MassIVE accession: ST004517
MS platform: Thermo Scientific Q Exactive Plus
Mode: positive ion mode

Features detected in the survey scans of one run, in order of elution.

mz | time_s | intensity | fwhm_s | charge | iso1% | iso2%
400.254 | 390 | 5.7e5 | 8 | 1 | 19 | -
209.117 | 391 | 2.3e6 | 6 | 1 | 12 | -
227.128 | 392 | 1.9e6 | 4 | 1 | 13 | -
303.191 | 393 | 4.7e5 | 4 | 1 | 16 | -
342.212 | 395 | 5.7e5 | 5 | 1 | 14 | -
302.207 | 395 | 5.7e5 | 3 | 1 | 15 | -
231.170 | 396 | 3.1e6 | 5 | 1 | 11 | -
504.264 | 396 | 5.6e5 | 14 | 1 | 23 | -
473.259 | 397 | 8.6e5 | 3 | 1 | 19 | -
518.316 | 397 | 8.2e5 | 5 | 1 | 24 | -
405.223 | 399 | 2.7e6 | 4 | 1 | 18 | 4
644.319 | 399 | 6.9e5 | 4 | 2 | 60 | -
440.254 | 400 | 7.5e5 | 4 | 1 | 26 | -
593.285 | 400 | 4.8e5 | 4 | 1 | 29 | -
279.170 | 402 | 3.8e6 | 3 | 1 | 16 | 1
580.353 | 402 | 6.6e5 | 10 | 1 | 28 | -
441.223 | 403 | 1.7e6 | 8 | 1 | 24 | 4
522.265 | 403 | 1.5e6 | 3 | 1 | 24 | 4
332.217 | 404 | 5.5e5 | 3 | - | - | -
548.363 | 406 | 3.1e6 | 5 | 1 | 27 | 5
446.295 | 406 | 1.7e6 | 5 | 1 | 20 | 3
542.287 | 406 | 9.0e5 | 3 | 2 | 61 | -
610.394 | 406 | 7.9e5 | 3 | 1 | 37 | 10
525.287 | 406 | 6.0e5 | 3 | 1 | 26 | -
499.274 | 406 | 5.4e5 | 3 | 1 | 26 | -
381.249 | 408 | 6.1e5 | 4 | 1 | 22 | -
402.269 | 409 | 4.8e5 | 5 | 1 | 19 | -
211.133 | 409 | 7.7e5 | 5 | 1 | 11 | -
316.223 | 410 | 6.2e5 | 4 | 1 | 15 | -
372.259 | 411 | 7.0e5 | 11 | 1 | 18 | -
405.223 | 411 | 5.4e5 | 4 | - | - | -
399.222 | 412 | 5.7e5 | 4 | 1 | 15 | -
323.160 | 413 | 4.2e6 | 7 | 1 | 16 | 2
517.285 | 413 | 8.1e5 | 8 | 1 | 23 | -
376.186 | 413 | 7.9e5 | 3 | 1 | 20 | -
562.342 | 413 | 6.6e5 | 12 | 1 | 25 | -
548.290 | 413 | 5.7e5 | 13 | 1 | 26 | -
245.186 | 413 | 4.7e5 | 9 | 1 | 16 | -
542.270 | 414 | 1.1e6 | 3 | 1 | 26 | -
182.081 | 414 | 8.9e5 | 6 | 1 | 10 | -
